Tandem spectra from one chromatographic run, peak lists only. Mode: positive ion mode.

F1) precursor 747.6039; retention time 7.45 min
#m/z,RelativeIntensity
184.0741,6
605.5505,15
606.5528,100

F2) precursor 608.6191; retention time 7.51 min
#m/z,RelativeIntensity
309.2508,9
311.2579,17
313.2734,31
335.2640,15
337.2727,22
339.2937,33
341.3055,18
573.4868,100
591.4910,13
591.5128,14

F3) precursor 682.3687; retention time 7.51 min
#m/z,RelativeIntensity
496.2655,15
497.2603,8
552.3473,5
553.3182,6
553.3400,21
608.3996,9
609.3921,36
647.5898,6
664.4379,7
665.4671,100

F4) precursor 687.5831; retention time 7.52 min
#m/z,RelativeIntensity
337.2749,15
338.2782,16
339.2902,32
340.2939,75
341.2968,72
342.2987,28
387.2791,15
390.3112,15
652.5295,66
670.5425,100

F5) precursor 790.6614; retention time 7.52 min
#m/z,RelativeIntensity
125.0007,6
184.0737,100
185.0769,49
186.0786,22
788.0884,5

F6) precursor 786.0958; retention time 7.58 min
#m/z,RelativeIntensity
184.0728,100

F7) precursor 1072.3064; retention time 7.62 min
#m/z,RelativeIntensity
223.0633,3
281.0509,6
341.0186,6
355.0699,23
371.1025,18
429.0841,11
445.1222,15
503.1107,8
1037.2549,14
1072.3091,100

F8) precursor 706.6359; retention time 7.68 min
#m/z,RelativeIntensity
88.0788,8
88.1147,53
184.0752,12
314.2731,7
315.2776,7
392.2946,4
393.3127,4
565.5544,16
689.5666,5
706.6260,100

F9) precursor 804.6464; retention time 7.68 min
#m/z,RelativeIntensity
184.0739,44
322.3471,4
335.3304,4
385.2744,100
420.3221,58
508.2808,7
642.6335,5
663.5704,30
745.4780,5

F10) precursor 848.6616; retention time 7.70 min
#m/z,RelativeIntensity
184.0735,31
651.5333,32
707.5959,43
761.5840,11
789.6167,15
790.6182,100
792.5518,18

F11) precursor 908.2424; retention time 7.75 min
#m/z,RelativeIntensity
266.9970,3
281.0505,6
297.0803,2
341.0171,7
355.0698,21
371.1018,20
429.0877,11
445.1180,15
519.1400,3
908.2339,100

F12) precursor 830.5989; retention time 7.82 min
#m/z,RelativeIntensity
184.0738,4
197.0802,2
385.2735,19
446.3401,11
508.2821,1
689.5856,6
770.5329,1
772.6017,1
795.6239,3
830.6019,100

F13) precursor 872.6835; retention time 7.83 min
#m/z,RelativeIntensity
184.0732,17
814.6309,100

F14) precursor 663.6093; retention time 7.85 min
#m/z,RelativeIntensity
289.2538,6
290.2569,6
337.2758,7
338.2782,7
339.2904,33
340.2942,34
363.2911,19
364.2941,24
628.5372,100
646.5484,54

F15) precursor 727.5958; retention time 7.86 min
#m/z,RelativeIntensity
59.0633,13
295.1939,6
340.2900,4
351.2196,2
382.3047,4
578.5372,2
607.4383,2
607.4641,4
667.4766,38
727.5872,100

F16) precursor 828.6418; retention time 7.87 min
#m/z,RelativeIntensity
184.0726,9
197.0817,8
237.1167,1
645.4749,4
687.5620,1
769.4792,7
785.5513,4
793.6130,14
811.6258,4
828.6415,100

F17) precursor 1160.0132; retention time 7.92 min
#m/z,RelativeIntensity
547.4871,11
565.5630,11
591.4922,100
591.5165,34
617.5108,8
618.5178,16
824.6505,13
824.6869,13
1160.0046,32

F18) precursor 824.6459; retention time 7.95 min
#m/z,RelativeIntensity
184.0736,14
683.5949,22
765.5425,1
824.6454,100

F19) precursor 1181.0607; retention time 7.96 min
#m/z,RelativeIntensity
313.2740,27
339.2904,21
551.5041,52
569.5126,5
577.5181,66
586.5421,25
595.5269,12
612.5567,100
613.5587,4
1181.0605,16

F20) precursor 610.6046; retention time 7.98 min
#m/z,RelativeIntensity
311.2583,21
313.2723,38
337.2720,30
339.2895,24
575.5029,100
593.5270,9

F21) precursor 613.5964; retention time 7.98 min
#m/z,RelativeIntensity
313.2739,32
314.2776,33
339.2895,29
340.2932,36
578.5201,100
596.5319,8

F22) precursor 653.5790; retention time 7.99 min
#m/z,RelativeIntensity
353.2709,21
355.2824,44
356.2889,57
379.2853,59
380.2889,77
381.3004,50
382.3039,74
548.4809,19
576.5079,100
603.5336,31

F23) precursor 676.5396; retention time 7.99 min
#m/z,RelativeIntensity
197.0795,65
231.0961,15
339.2889,19
363.2876,14
616.1725,58
627.4728,13
641.5473,20
659.4982,61
659.5588,32
676.5308,100

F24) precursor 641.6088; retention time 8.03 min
#m/z,RelativeIntensity
339.2898,18
340.2933,47
341.2965,56
342.2992,29
604.5388,7
606.5433,100
624.5551,12

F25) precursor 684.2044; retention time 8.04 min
#m/z,RelativeIntensity
147.0639,2
207.0338,4
221.0841,7
267.0003,4
281.0501,4
341.0179,26
355.0693,14
400.9869,4
429.0894,34
684.2031,100

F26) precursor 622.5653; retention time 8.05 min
#m/z,RelativeIntensity
262.2529,11
263.2566,16
264.2605,7
265.2546,5
339.2889,40
340.2934,41
530.5019,4
586.5808,7
604.5394,100
604.5876,46

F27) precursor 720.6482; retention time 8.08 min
#m/z,RelativeIntensity
100.1130,32
184.0729,20
319.1956,8
320.1975,5
321.2110,15
322.2127,15
579.5349,39
603.5905,3
660.4972,44
720.6431,100

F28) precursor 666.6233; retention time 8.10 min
#m/z,RelativeIntensity
338.2767,16
339.2851,19
340.2925,17
341.2957,11
366.3089,15
367.3156,19
368.3247,17
369.3266,14
631.5559,100
649.5656,29

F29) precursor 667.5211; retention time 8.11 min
#m/z,RelativeIntensity
338.2783,9
339.2821,14
340.2893,14
341.2965,10
367.3132,12
368.3204,16
369.3278,12
632.5590,92
650.5701,21
667.5269,100

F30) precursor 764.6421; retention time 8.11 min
#m/z,RelativeIntensity
184.0732,12
465.3221,14
465.3568,7
467.3718,15
491.3726,27
575.5016,19
579.5323,5
603.5338,18
623.5032,100
747.6009,5

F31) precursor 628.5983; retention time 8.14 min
#m/z,RelativeIntensity
262.2533,13
264.2685,7
327.2896,7
328.2919,13
329.2944,9
339.2891,7
340.2935,14
341.2972,9
593.5411,67
628.5935,100

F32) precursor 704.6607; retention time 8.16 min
#m/z,RelativeIntensity
59.0642,13
184.0744,25
263.2373,9
379.2828,12
407.3163,64
571.4686,11
599.4946,22
599.5168,12
687.5618,29
704.6616,100

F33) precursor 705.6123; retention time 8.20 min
#m/z,RelativeIntensity
59.0637,89
381.2987,13
382.3021,11
406.3033,11
407.3163,78
408.3192,98
600.5054,100
628.5356,12
670.5470,14
688.5611,66

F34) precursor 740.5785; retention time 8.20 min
#m/z,RelativeIntensity
337.2759,5
339.2893,74
365.3028,6
367.2993,13
395.3167,8
441.3359,45
577.5176,9
599.5016,49
705.5830,39
723.5912,100

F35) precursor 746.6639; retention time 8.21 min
#m/z,RelativeIntensity
100.1131,18
184.0730,90
605.5494,100
686.5070,16

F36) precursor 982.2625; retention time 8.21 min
#m/z,RelativeIntensity
223.0634,2
266.9986,3
281.0502,4
341.0172,6
355.0716,16
371.1010,18
429.0867,9
445.1191,10
503.1077,3
982.2559,100

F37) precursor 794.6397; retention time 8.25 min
#m/z,RelativeIntensity
184.0733,10
369.3525,1
495.3829,5
497.3891,2
521.3842,4
523.3987,5
575.5020,4
653.5462,11
759.6471,3
794.6406,100

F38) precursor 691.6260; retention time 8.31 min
#m/z,RelativeIntensity
300.2764,5
317.2857,7
318.2872,7
339.2904,45
340.2932,43
391.3190,18
392.3249,33
656.5685,100
674.5799,74

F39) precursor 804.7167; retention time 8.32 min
#m/z,RelativeIntensity
184.0733,100
185.0762,41
186.0771,25
505.3865,7
621.4816,6
745.4799,6
786.6782,6

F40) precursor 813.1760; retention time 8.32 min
#m/z,RelativeIntensity
184.0734,33
264.2686,34
614.6216,13
632.6338,47
633.6355,12
650.6458,7
794.6848,100
795.6908,40
801.6810,8
802.6858,8

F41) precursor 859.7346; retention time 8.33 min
#m/z,RelativeIntensity
184.0731,18
801.6827,100
859.7294,23

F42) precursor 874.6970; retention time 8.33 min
#m/z,RelativeIntensity
184.0734,15
787.5967,5
816.6420,100

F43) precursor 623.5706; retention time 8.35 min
#m/z,RelativeIntensity
59.0638,5
264.2692,30
265.2722,24
282.2804,8
283.2816,6
575.5573,4
587.5928,11
605.5517,9
605.6049,100
623.5655,50

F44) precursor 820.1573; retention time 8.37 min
#m/z,RelativeIntensity
184.0715,100
185.0728,22
186.0752,31
521.3753,32
655.5615,27
761.5817,56
762.5849,23
801.6833,65
816.6459,77
820.1568,99

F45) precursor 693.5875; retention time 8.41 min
#m/z,RelativeIntensity
264.2689,27
394.2993,4
602.5203,7
612.6042,8
630.6195,100
648.6290,29
676.5728,5
693.5866,36

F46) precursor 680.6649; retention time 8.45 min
#m/z,RelativeIntensity
59.0638,7
263.2373,4
381.3003,90
383.3158,42
407.3157,58
409.3318,60
575.5034,100
603.5342,24
663.5568,5
680.6609,10

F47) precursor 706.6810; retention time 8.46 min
#m/z,RelativeIntensity
59.0637,15
264.2672,2
409.3292,3
435.3474,5
573.4882,4
605.6048,1
630.6187,5
648.6251,1
689.5709,1
706.6819,100

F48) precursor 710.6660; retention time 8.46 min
#m/z,RelativeIntensity
88.1136,100
89.1175,8
264.2728,6
337.2729,10
604.6194,9
605.5818,7
605.6077,35
623.6245,13
692.5457,5
693.5907,5

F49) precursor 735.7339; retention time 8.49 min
#m/z,RelativeIntensity
88.1136,29
184.0724,10
185.0762,2
264.2683,4
612.6072,2
630.6160,20
648.6262,8
735.7339,100

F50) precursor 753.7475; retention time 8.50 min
#m/z,RelativeIntensity
132.1383,38
578.5173,10
606.5461,4
623.5541,53
671.5566,100
671.6177,12
735.6050,19
753.7424,31

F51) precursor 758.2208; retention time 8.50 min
#m/z,RelativeIntensity
147.0654,2
184.0729,4
221.0849,4
281.0510,19
341.0177,9
355.0691,6
415.0370,6
429.0880,10
503.1060,14
758.2197,100

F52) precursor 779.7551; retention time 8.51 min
#m/z,RelativeIntensity
132.1388,100
221.0493,11
480.3786,10
575.5018,11
576.5059,29
604.5349,13
655.6126,12
744.6219,60
762.6192,13
779.7593,67

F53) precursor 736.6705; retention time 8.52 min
#m/z,RelativeIntensity
88.1134,96
184.0728,35
431.2812,19
630.6320,12
631.6174,30
649.6240,15
701.5511,9
701.5837,48
719.5862,14
736.6644,100

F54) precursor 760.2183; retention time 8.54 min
#m/z,RelativeIntensity
184.0735,47
281.0499,7
282.0537,3
283.0511,5
343.0109,3
417.0377,3
431.0871,4
504.1068,3
505.1116,3
760.2170,100

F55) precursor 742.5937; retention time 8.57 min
#m/z,RelativeIntensity
367.3200,7
387.2891,3
395.3523,5
397.3330,19
441.3004,4
601.5172,22
627.5361,3
707.5978,11
725.6061,21
742.6047,100

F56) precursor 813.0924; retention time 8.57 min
#m/z,RelativeIntensity
184.0725,100
671.6234,5
671.6425,5
778.6068,6
787.6458,7
788.6122,8
794.6953,5
810.5709,9
810.6074,8

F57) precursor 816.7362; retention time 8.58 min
#m/z,RelativeIntensity
125.0002,6
184.0728,100
185.0759,38
798.6934,17
814.0845,6

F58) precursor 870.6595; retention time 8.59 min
#m/z,RelativeIntensity
189.1635,2
197.0809,37
237.1115,4
263.1279,2
657.5648,2
807.5917,12
812.6158,3
835.6243,2
853.6348,28
870.6616,100

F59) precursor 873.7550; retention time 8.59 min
#m/z,RelativeIntensity
184.0729,17
786.5987,6
815.6996,100
873.7493,18

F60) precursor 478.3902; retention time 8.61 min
#m/z,RelativeIntensity
88.1135,100
418.8293,6
427.3235,11
427.8372,18
478.3929,38

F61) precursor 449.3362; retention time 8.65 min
#m/z,RelativeIntensity
59.0634,50
206.0448,4
410.3333,10
419.3379,29
431.3422,3
449.3375,100

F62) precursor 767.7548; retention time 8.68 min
#m/z,RelativeIntensity
132.1388,100
626.5210,29
637.5709,26
749.6277,8
767.7601,68

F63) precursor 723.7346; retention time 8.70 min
#m/z,RelativeIntensity
88.1137,35
264.2686,3
600.6116,2
618.6192,21
636.6292,9
706.5056,2
723.7343,100

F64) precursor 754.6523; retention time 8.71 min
#m/z,RelativeIntensity
118.1235,12
184.0721,8
437.3629,11
523.4742,10
577.5178,27
605.5508,45
613.5377,9
619.6199,6
695.4664,11
754.6541,100

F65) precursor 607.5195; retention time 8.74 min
#m/z,RelativeIntensity
59.0638,33
213.1639,3
267.2107,3
269.2256,52
285.2176,2
547.4471,3
589.6078,4
607.5189,100

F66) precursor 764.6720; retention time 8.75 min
#m/z,RelativeIntensity
184.0732,6
603.5382,6
623.5038,100
764.6695,19

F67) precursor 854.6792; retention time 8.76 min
#m/z,RelativeIntensity
184.0739,6
313.2701,2
355.2871,1
509.4246,2
623.5012,11
713.6433,13
795.5864,5
837.6508,3
837.6901,2
854.6810,100

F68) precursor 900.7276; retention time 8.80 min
#m/z,RelativeIntensity
184.0732,24
549.4887,21
573.4877,55
575.5066,25
601.5196,19
813.6219,81
813.6800,48
841.6082,20
865.7148,100
883.7066,27

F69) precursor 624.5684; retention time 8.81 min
#m/z,RelativeIntensity
254.2477,7
268.2991,5
282.2786,37
313.2578,5
330.2816,6
339.2877,23
576.5717,30
606.6147,8
607.5764,4
624.5752,100

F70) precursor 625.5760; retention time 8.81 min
#m/z,RelativeIntensity
255.2552,4
282.2777,21
283.2788,15
339.2836,8
340.2922,10
341.3064,15
369.3320,6
577.5722,24
607.5634,100
625.5822,75

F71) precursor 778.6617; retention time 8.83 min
#m/z,RelativeIntensity
88.1142,6
405.3188,6
519.4409,25
547.4722,25
575.5021,16
603.5325,25
728.5729,12
743.6059,50
761.6321,6
778.6552,100

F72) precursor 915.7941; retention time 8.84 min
#m/z,RelativeIntensity
337.2728,10
338.2767,6
599.5028,27
600.5064,49
616.5023,11
617.5151,17
618.5159,39
620.5275,7
880.7433,100
898.7567,69

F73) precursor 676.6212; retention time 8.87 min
#m/z,RelativeIntensity
264.2686,27
292.2993,15
616.1740,10
640.6406,11
658.6492,100

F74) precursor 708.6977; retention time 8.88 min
#m/z,RelativeIntensity
59.0640,8
409.3315,100
411.3472,26
435.3472,37
437.3624,12
575.5038,48
603.5345,59
691.5845,4

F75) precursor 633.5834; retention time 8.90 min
#m/z,RelativeIntensity
252.2694,9
253.2714,6
264.2696,100
265.2727,78
282.2788,17
283.2810,13
603.6271,9
615.6288,45

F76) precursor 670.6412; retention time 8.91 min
#m/z,RelativeIntensity
339.2890,6
340.2937,11
341.2966,6
369.3364,6
370.3394,12
371.3439,8
397.3319,6
635.5889,100
653.5983,6

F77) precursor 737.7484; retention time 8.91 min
#m/z,RelativeIntensity
88.1139,38
264.2680,5
437.3545,2
438.3599,2
604.5281,3
632.6324,26
650.6434,9
737.7475,100

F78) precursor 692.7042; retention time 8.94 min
#m/z,RelativeIntensity
59.0626,11
337.2715,8
339.2913,7
393.3358,6
577.5250,20
601.5098,11
657.5649,10
657.6041,12
672.6256,6
692.7026,100

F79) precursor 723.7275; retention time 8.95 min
#m/z,RelativeIntensity
264.2690,12
423.3624,19
424.3702,19
452.3864,14
576.5012,13
632.6346,64
650.6459,17
688.6216,18
705.6943,41
723.7286,100

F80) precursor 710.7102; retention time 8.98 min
#m/z,RelativeIntensity
59.0638,13
409.3260,9
410.3351,11
411.3432,10
436.3506,14
437.3640,12
577.5145,7
579.5286,30
605.5441,11
710.7120,100

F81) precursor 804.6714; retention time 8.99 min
#m/z,RelativeIntensity
88.1145,2
184.0738,11
545.4583,11
547.4716,17
573.4863,17
575.5009,22
577.5205,3
601.5185,12
787.6520,3
804.6783,100

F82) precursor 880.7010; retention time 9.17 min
#m/z,RelativeIntensity
535.4365,8
577.5203,5
621.4882,24
623.5024,66
649.5187,8
863.6782,6
880.7052,100

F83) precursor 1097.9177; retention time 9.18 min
#m/z,RelativeIntensity
269.2262,100
305.2460,18
547.4497,7
547.5333,7
573.4648,47
573.5411,5
601.5135,6
1079.9623,12
1080.8470,5
1080.9196,9

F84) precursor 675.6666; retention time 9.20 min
#m/z,RelativeIntensity
360.3515,35
640.6265,100
642.2872,5
642.6672,15
658.6387,6
675.6640,9

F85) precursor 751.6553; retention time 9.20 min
#m/z,RelativeIntensity
59.0638,11
88.1139,2
449.3775,1
450.3586,2
452.3476,1
577.4972,1
578.5176,1
579.5239,1
580.5349,5
751.6555,100

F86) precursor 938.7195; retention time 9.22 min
#m/z,RelativeIntensity
575.5035,20
577.5179,79
599.5034,20
601.5172,85
617.5118,19
621.4884,18
623.5035,15
639.4960,20
903.7413,100
921.7441,66

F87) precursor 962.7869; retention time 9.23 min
#m/z,RelativeIntensity
599.5040,4
601.5220,8
617.5152,10
623.5025,13
625.5094,3
649.5228,5
663.5020,6
927.7416,12
945.7444,15
962.7761,100

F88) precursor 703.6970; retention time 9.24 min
#m/z,RelativeIntensity
184.0739,10
361.2837,1
362.2818,1
640.6322,1
680.6185,1
680.6414,1
680.6547,1
686.6099,3
701.4528,1
703.6965,100

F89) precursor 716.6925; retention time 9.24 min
#m/z,RelativeIntensity
59.0637,30
165.0916,5
575.5032,22
601.5226,2
698.5925,3
699.5886,2
716.6909,100

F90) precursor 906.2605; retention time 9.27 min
#m/z,RelativeIntensity
221.0846,4
281.0509,5
295.1049,2
341.0177,7
355.0702,16
415.0353,2
429.0886,24
503.1076,2
870.7528,2
906.2586,100

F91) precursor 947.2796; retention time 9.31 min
#m/z,RelativeIntensity
59.0623,4
88.1135,1
102.1285,1
601.5223,2
619.5239,2
647.4901,1
883.7483,1
911.7899,2
930.7248,1
947.2820,100

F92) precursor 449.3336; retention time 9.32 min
#m/z,RelativeIntensity
59.0644,100

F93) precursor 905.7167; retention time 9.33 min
#m/z,RelativeIntensity
576.5065,26
577.5204,54
578.5225,93
588.5019,21
603.5325,22
604.5408,30
606.4832,23
632.4944,32
870.7527,100
888.7376,30

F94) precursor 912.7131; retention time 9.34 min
#m/z,RelativeIntensity
567.4420,26
573.4863,60
575.5035,64
597.4872,21
599.5037,35
601.5207,71
613.4821,49
615.4980,34
877.7266,23
895.7355,100

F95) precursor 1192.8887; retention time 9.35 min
#m/z,RelativeIntensity
570.3901,2
623.5032,30
764.5226,28
1192.8871,100

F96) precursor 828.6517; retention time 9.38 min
#m/z,RelativeIntensity
177.1258,14
184.0733,50
529.3819,37
531.4274,14
575.5040,40
603.5222,27
645.4844,43
769.4816,46
783.6291,13
811.6424,100

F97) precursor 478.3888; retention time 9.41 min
#m/z,RelativeIntensity
88.1134,100
478.3907,67

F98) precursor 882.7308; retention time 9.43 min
#m/z,RelativeIntensity
88.1135,65
537.4526,5
623.5047,77
865.6898,4
882.7283,100

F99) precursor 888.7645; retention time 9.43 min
#m/z,RelativeIntensity
543.4409,9
573.4893,25
575.5050,49
577.5197,15
589.4828,23
601.5205,21
615.4992,31
617.5150,8
871.7415,42
888.7563,100

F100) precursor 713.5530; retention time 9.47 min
#m/z,RelativeIntensity
197.0804,17
412.3533,2
439.3809,7
440.3823,10
552.5089,4
580.5212,2
580.5519,3
603.4363,2
681.5147,2
713.5496,100

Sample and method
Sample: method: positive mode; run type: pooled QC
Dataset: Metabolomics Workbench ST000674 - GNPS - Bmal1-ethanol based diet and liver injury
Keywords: Metabolomics Workbench, ST000674, MS analysis
